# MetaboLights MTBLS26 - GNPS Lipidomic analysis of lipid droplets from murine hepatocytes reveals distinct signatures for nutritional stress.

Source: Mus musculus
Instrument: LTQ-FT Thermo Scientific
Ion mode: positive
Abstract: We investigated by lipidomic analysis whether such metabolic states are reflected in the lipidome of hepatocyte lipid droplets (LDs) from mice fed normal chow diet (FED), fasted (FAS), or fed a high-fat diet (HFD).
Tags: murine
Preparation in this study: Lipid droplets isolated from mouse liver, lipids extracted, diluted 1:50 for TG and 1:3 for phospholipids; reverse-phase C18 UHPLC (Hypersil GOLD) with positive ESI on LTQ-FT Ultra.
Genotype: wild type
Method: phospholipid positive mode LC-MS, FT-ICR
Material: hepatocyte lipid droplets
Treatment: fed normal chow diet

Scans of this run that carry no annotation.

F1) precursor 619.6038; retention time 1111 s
minor: 363.444, 280.196, 251.047, 545.278, 574.500, 339.135
intermediate: 346.415, 550.599, 527.509, 573.488, 602.516, 600.260
dominant: 584.462, 332.323, 601.621

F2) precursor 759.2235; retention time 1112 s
minor: 248.977, 221.052, 741.617, 266.981, 324.942, 415.937, 356.102
intermediate: 428.905, 281.989, 340.971, 503.883, 429.853, 354.949, 264.994, 414.920, 341.995
dominant: 281.002, 502.840

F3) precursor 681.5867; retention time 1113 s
minor: 437.313, 410.223, 646.557, 409.267
intermediate: 492.329, 664.304, 491.354, 438.292, 264.253, 263.169
dominant: 520.339, 464.323, 384.230, 383.241, 463.319, 519.373

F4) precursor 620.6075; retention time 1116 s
minor: 466.818, 205.142, 484.771, 215.141, 420.503
intermediate: 332.379, 323.384, 484.077, 574.989, 573.914, 551.281, 335.230, 458.960, 321.229
dominant: 585.491, 602.538, 603.470, 333.384

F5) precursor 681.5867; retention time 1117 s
minor: 264.257, 437.311, 410.313, 466.338, 646.396, 245.204, 409.286
intermediate: 492.312, 664.356, 491.366, 263.183, 438.266
dominant: 520.360, 464.314, 384.253, 383.235, 463.359, 519.378

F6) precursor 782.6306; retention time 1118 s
minor: 337.212
intermediate: 487.417, 201.086, 747.458, 285.174, 485.289, 287.197, 267.173, 547.489, 311.312, 269.174, 293.190, 511.305
dominant: 463.302, 765.501, 461.298, 621.406, 437.327

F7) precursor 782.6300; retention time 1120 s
minor: 337.249
intermediate: 487.258, 285.137, 201.142, 747.507, 485.272, 511.328, 267.223, 287.156, 311.178, 547.369, 269.167, 293.182
dominant: 463.291, 765.450, 461.327, 621.347, 437.300

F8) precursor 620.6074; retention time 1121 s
minor: 299.308, 469.496, 314.234, 380.683, 297.136
intermediate: 364.206, 551.693, 483.666, 323.182, 333.314, 321.278, 552.730, 600.624, 459.372, 573.894
dominant: 585.638, 602.402, 603.464

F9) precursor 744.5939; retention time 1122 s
intermediate: 463.403, 487.432, 709.350, 423.367, 603.597, 461.391, 449.392, 726.640, 197.183, 599.364, 287.223, 726.011, 597.482, 488.384, 425.338, 577.557
dominant: 727.420, 583.482

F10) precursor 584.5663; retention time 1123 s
minor: 272.116, 153.014
intermediate: 235.130, 316.371, 151.059, 165.089, 179.213, 314.292, 332.313, 313.309
dominant: 253.055

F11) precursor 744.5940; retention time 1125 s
intermediate: 599.440, 709.471, 583.500, 487.315, 603.499, 197.142, 461.531, 449.372, 463.403, 597.527, 726.515, 425.334, 451.449, 397.476, 415.255, 579.319
dominant: 727.423, 423.406

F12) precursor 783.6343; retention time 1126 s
intermediate: 311.182, 766.505, 511.305, 293.197, 201.109, 285.170, 485.306, 464.279, 438.269, 747.537, 487.281, 267.230, 622.353
dominant: 437.279, 463.280, 765.488, 461.275, 621.407

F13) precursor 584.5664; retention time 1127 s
minor: 272.212, 139.080, 171.174
intermediate: 316.264, 151.057, 235.114, 137.092, 332.346, 179.132, 165.133, 314.213, 313.162
dominant: 253.101

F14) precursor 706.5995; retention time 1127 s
minor: 201.121, 317.316, 544.844, 263.225
intermediate: 461.241, 411.440, 671.392, 437.278, 435.306, 465.282, 573.438, 261.216, 489.327, 383.354
dominant: 545.385, 463.273, 689.394, 409.273

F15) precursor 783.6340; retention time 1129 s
intermediate: 311.205, 766.534, 511.313, 438.287, 293.204, 201.109, 464.312, 622.385, 487.278, 747.512, 485.340, 285.161, 287.184
dominant: 437.299, 463.299, 765.499, 621.382, 461.263

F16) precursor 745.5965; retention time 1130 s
intermediate: 710.630, 424.460, 463.260, 676.740, 488.291, 197.091, 574.400, 473.568, 450.424, 709.475, 464.491
dominant: 728.455, 727.459, 423.391, 583.507, 489.401, 608.895, 584.372

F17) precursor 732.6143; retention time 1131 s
minor: 243.186, 317.211, 599.489, 465.330
intermediate: 697.476, 435.281, 261.151
dominant: 715.429, 571.393, 437.290, 461.256, 463.273

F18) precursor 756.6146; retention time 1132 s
minor: 285.134, 201.122, 227.075, 435.250, 211.241, 269.277, 410.756, 283.264, 721.576, 367.237
intermediate: 311.189, 595.350, 293.196, 511.307, 437.286
dominant: 411.286, 739.461

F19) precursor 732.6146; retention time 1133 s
minor: 317.226, 243.177, 599.518, 465.262, 201.078, 715.951
intermediate: 697.456, 435.291, 261.275
dominant: 715.433, 571.388, 463.300, 437.286, 461.287

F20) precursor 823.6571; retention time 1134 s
intermediate: 551.614, 787.368, 532.384, 550.411, 524.287, 806.283, 506.434, 806.795, 804.868, 686.798, 754.789
dominant: 764.564, 549.393, 577.522, 523.484, 531.401, 505.421, 805.512

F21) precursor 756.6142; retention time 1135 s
minor: 437.259, 285.183, 227.178, 201.101, 410.766, 269.270, 211.164, 283.231
intermediate: 311.177, 595.364, 293.156, 511.278
dominant: 411.277, 739.459

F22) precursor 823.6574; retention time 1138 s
minor: 550.678, 763.601, 476.522, 597.410
intermediate: 805.644, 523.420, 787.474, 505.299, 551.383, 804.934, 532.391, 524.375, 541.471, 788.528
dominant: 764.498, 549.446, 577.523, 531.475

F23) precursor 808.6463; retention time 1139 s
minor: 201.169, 337.247, 773.645, 573.414, 269.182, 461.326, 465.328
intermediate: 647.369, 311.215, 511.284, 293.175, 487.312
dominant: 463.295, 791.516

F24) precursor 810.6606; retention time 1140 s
minor: 574.362, 793.550
intermediate: 311.133, 512.334, 312.186, 293.212, 488.294, 647.459, 511.336, 774.500, 465.307, 294.233, 201.087, 487.354
dominant: 464.300, 463.273, 792.495, 648.421

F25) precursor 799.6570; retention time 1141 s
intermediate: 519.408, 425.297, 522.638, 397.466, 608.653, 575.554, 738.753, 755.646
dominant: 542.380, 525.256, 517.384, 515.380, 560.252, 543.284, 516.325, 781.567, 499.322, 518.401

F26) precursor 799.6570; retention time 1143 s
intermediate: 525.312, 730.675, 541.490, 627.727, 780.625, 544.405, 626.446, 575.091, 560.373, 501.532
dominant: 542.404, 516.472, 781.647, 515.265, 543.448, 536.159, 575.644, 518.467

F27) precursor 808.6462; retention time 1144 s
minor: 201.187, 573.416, 773.607, 462.768, 269.294, 465.303, 337.324
intermediate: 647.426, 311.199, 511.269, 487.303, 293.167
dominant: 463.284, 791.533

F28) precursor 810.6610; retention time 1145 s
minor: 574.552, 793.610
intermediate: 311.189, 512.307, 488.317, 293.185, 312.186, 511.323, 294.196, 647.477, 774.506, 487.328, 465.355, 201.093
dominant: 464.302, 463.307, 792.524, 648.413

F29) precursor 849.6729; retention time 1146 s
minor: 567.767, 603.687, 660.684
intermediate: 831.735, 764.352, 832.488, 578.560, 532.443, 813.832, 336.997, 746.594, 373.050, 546.312
dominant: 575.554, 549.418, 577.447, 551.583, 576.525

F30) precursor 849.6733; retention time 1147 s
intermediate: 603.524, 578.438, 576.543, 552.537, 550.388, 832.465, 593.395, 237.147, 684.992, 720.868, 595.545, 531.498, 677.408, 712.769
dominant: 575.494, 577.536, 549.428, 831.513

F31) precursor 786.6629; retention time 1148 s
intermediate: 440.268, 438.232, 487.264, 625.404, 465.430, 623.422, 437.272, 488.418, 514.444, 313.383, 461.342, 513.348
dominant: 768.503, 624.381, 464.381, 439.298, 463.281, 769.453

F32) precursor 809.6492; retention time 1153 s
minor: 573.387, 773.523, 465.318, 269.160, 287.211, 648.479, 337.334
intermediate: 647.448, 487.244, 311.195, 464.213, 511.286, 293.200, 792.416, 201.094
dominant: 463.302, 791.469

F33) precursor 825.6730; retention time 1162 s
intermediate: 568.463, 569.553, 689.744, 541.404, 552.524, 284.193, 807.646, 808.356, 764.526
dominant: 551.348, 807.014, 579.537, 756.795, 765.627, 624.475, 475.443, 551.851, 542.327

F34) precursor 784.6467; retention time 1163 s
minor: 439.363, 549.492, 513.400, 203.110, 461.312, 489.270, 438.303
intermediate: 487.294, 287.186, 749.506, 269.177, 201.188, 437.358, 465.306, 337.155
dominant: 463.279, 767.506, 623.425

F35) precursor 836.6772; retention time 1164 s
intermediate: 513.426, 312.272, 311.359, 269.267, 555.577, 512.503, 508.575, 527.377, 578.800, 282.344
dominant: 490.357, 818.580, 489.282, 674.674, 819.590, 491.410, 514.505, 553.417

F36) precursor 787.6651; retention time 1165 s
intermediate: 463.321, 643.435, 751.522, 624.495, 533.277, 531.304, 489.273, 488.310, 287.292, 459.307, 288.180, 461.328, 270.185, 349.245
dominant: 769.498, 464.328, 465.347, 625.453

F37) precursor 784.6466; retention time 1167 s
minor: 201.111, 337.250, 549.372, 203.235, 437.243, 439.375, 513.278, 766.916, 285.292
intermediate: 287.169, 487.313, 269.168, 749.484, 465.318
dominant: 463.287, 767.538, 623.388

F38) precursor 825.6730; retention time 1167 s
intermediate: 542.487, 807.472, 757.799, 552.420, 525.327, 571.494, 806.454, 497.501, 483.446, 766.625, 756.732, 527.551
dominant: 551.430, 808.466, 543.404, 569.461, 779.819, 541.334

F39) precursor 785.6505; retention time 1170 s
minor: 337.233, 439.322, 549.443, 203.126, 488.354, 750.603
intermediate: 464.277, 768.483, 287.169, 487.328, 624.429, 269.190, 749.505, 465.323, 201.120
dominant: 463.269, 767.497, 623.430

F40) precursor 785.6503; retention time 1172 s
minor: 201.096, 439.300, 337.223, 549.354, 203.186, 285.184, 488.299
intermediate: 287.157, 464.285, 768.528, 487.298, 269.209, 624.438, 465.323, 749.524
dominant: 463.289, 767.494, 623.375

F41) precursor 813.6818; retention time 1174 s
minor: 796.490, 794.629, 201.179
intermediate: 465.428, 464.347, 463.397, 651.466, 351.253, 531.404, 487.262, 515.388, 647.471, 514.522
dominant: 669.407, 509.330, 795.451, 485.260, 533.354

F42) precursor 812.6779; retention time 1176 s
intermediate: 514.350, 465.364, 651.432, 649.579, 466.349, 490.322, 513.348, 313.177, 295.233, 314.306, 515.385, 776.510, 491.267
dominant: 794.466, 650.445, 795.458, 464.284, 463.245

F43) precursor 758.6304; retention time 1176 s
minor: 311.231, 203.144, 259.160, 313.213, 465.336
intermediate: 487.453, 269.281, 285.144, 485.279, 201.183, 267.142, 463.270, 723.502
dominant: 437.267, 741.446, 439.277, 597.374, 287.159

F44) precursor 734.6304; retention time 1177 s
minor: 465.318, 461.249, 263.183
intermediate: 699.458
dominant: 573.409, 463.287, 717.463, 437.289

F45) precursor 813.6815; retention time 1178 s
intermediate: 514.447, 465.400, 464.384, 466.414, 531.466, 314.218, 647.404, 650.516, 533.340, 796.598, 491.562, 487.417
dominant: 669.500, 795.623, 509.296, 485.398, 651.433, 463.374

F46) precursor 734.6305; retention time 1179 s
minor: 465.315, 263.197, 461.376
intermediate: 699.474
dominant: 573.426, 463.295, 717.456, 437.283

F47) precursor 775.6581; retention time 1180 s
minor: 758.463, 707.313, 714.638, 605.678
intermediate: 425.355, 706.713, 609.405, 638.571, 617.576, 453.327, 645.714, 599.459
dominant: 533.370, 631.483, 351.196, 757.526, 447.328, 519.392

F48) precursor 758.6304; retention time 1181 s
minor: 311.167, 313.189, 203.124, 723.460, 463.333, 465.344, 281.048
intermediate: 487.272, 285.189, 269.161, 485.251, 267.163, 201.104
dominant: 437.304, 741.452, 439.310, 597.406, 287.180

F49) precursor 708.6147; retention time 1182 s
minor: 435.428, 409.230, 263.170, 575.397, 519.413, 491.457, 439.448, 673.501
intermediate: 691.345, 465.336
dominant: 547.391, 463.304, 411.294, 437.306

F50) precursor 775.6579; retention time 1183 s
minor: 609.597, 412.415, 493.595, 479.507, 758.415, 715.727, 625.000
intermediate: 351.211, 645.468, 511.455, 425.287, 614.179, 706.543, 619.685
dominant: 533.273, 631.538, 447.387, 519.387

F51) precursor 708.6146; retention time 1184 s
minor: 575.449, 409.329, 439.270, 673.429, 519.494, 491.277
intermediate: 691.328, 465.305, 435.240, 263.168
dominant: 547.383, 463.291, 411.306, 437.307

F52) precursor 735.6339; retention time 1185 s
minor: 466.335, 461.304, 465.313, 439.341, 263.149, 462.327, 201.107, 440.370
intermediate: 717.392, 700.458, 699.502
dominant: 574.408, 573.447, 463.296, 718.380, 464.308, 437.314, 438.287

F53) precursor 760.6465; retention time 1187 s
minor: 461.225, 742.532
intermediate: 725.474, 465.305
dominant: 743.509, 599.441, 463.305

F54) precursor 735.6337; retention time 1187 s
minor: 699.440, 462.342, 461.329, 439.328, 201.107, 263.208, 440.311
intermediate: 700.438, 465.385, 466.339
dominant: 574.388, 573.413, 463.297, 718.459, 464.306, 437.295, 438.317, 717.513

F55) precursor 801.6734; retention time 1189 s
minor: 562.182, 629.545, 225.273
intermediate: 545.415, 519.275, 351.408, 643.589, 539.228, 451.313, 635.421, 573.236, 671.043, 517.590, 511.545
dominant: 533.334, 473.371, 657.548

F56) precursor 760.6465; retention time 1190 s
minor: 461.273, 598.917
intermediate: 725.541, 465.307
dominant: 743.516, 599.460, 463.307

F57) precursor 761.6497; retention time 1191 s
minor: 726.551, 261.150
intermediate: 600.441, 464.343, 465.302, 725.536, 461.261
dominant: 743.534, 599.414, 463.317, 744.561

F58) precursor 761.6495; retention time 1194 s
minor: 726.444, 261.154
intermediate: 600.430, 464.356, 725.457, 465.355, 461.334
dominant: 743.518, 599.435, 463.332, 744.528

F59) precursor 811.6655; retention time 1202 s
minor: 794.634, 339.219, 650.458, 227.114, 201.126, 265.178
intermediate: 793.487, 311.202, 649.434, 511.331, 293.207, 466.355, 463.309
dominant: 465.315

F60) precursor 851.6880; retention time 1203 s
intermediate: 739.447, 367.164, 766.453, 521.549, 680.826, 578.460, 471.357, 363.405, 311.363, 517.411, 425.498
dominant: 597.601, 833.539, 577.601, 595.393, 571.550, 791.632, 523.690
